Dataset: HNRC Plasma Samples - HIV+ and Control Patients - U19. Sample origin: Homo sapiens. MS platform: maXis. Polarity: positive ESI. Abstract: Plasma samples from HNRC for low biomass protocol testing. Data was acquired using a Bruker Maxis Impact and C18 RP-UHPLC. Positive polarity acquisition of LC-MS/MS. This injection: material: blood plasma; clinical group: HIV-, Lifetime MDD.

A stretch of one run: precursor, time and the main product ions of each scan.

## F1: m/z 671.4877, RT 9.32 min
LARGE (>25%) at m/z 671.488.
SMALL (<25%) at m/z 637.437 639.458 653.468 669.450 191.908.

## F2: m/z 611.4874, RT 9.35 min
LARGE (>25%) at m/z 295.229 245.225.
SMALL (<25%) at m/z 296.231 184.889 277.217 133.101 165.127 361.237 140.116 558.012 113.096.

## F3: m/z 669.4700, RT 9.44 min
LARGE (>25%) at m/z 669.469.
SMALL (<25%) at m/z 637.442 635.401 366.121.

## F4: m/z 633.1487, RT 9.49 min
LARGE (>25%) at m/z 633.150.
SMALL (<25%) at m/z 357.067 355.070 223.065 287.007 361.028 356.072 224.064 358.069 373.100 225.064 225.045 299.064 285.009 301.061 283.048 359.029 343.019.

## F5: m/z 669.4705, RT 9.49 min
LARGE (>25%) at m/z 669.471.
SMALL (<25%) at m/z 635.444 284.816 373.231 622.032 311.300 319.216 483.381.

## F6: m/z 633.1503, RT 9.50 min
LARGE (>25%) at m/z 633.150.
SMALL (<25%) at m/z 357.069 355.069 285.010 356.072 225.062 223.065 299.062 286.008 301.060 287.007 358.065 361.029 224.065 300.063 359.065 343.019 373.101.

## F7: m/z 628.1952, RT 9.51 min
LARGE (>25%) at m/z 355.070 299.063 223.065 285.011 356.072.
SMALL (<25%) at m/z 371.102 225.044 359.032 357.070 281.052 266.999 429.087 167.057 372.103 300.062 286.011 360.029 73.047.

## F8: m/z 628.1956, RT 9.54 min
LARGE (>25%) at m/z 355.072 299.063 356.073 223.064 371.100 285.010 357.069 225.046 359.030.
SMALL (<25%) at m/z 224.065 281.051 73.048 300.063 282.051 341.021 286.011 372.100 267.001.

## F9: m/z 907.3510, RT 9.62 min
LARGE (>25%) at m/z 907.350.
SMALL (<25%) at m/z 886.371 887.367.

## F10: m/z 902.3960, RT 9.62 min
LARGE (>25%) at m/z 885.367 886.370.
SMALL (<25%) at m/z 807.320 119.087 767.290 649.214 768.294 887.367 689.253 808.322 568.302 690.245 650.205 888.393 769.312 493.215 337.277 338.277.

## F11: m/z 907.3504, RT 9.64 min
LARGE (>25%) at m/z 907.350.
SMALL (<25%) at m/z 515.199 808.332 886.346 887.385 190.905.

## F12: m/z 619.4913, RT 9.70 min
LARGE (>25%) at m/z 540.008 477.990 558.017.
SMALL (<25%) at m/z 475.994 619.490 393.971 455.988 415.972 413.979 617.477 339.252 331.956 541.008 351.961 289.944 457.981 395.968.
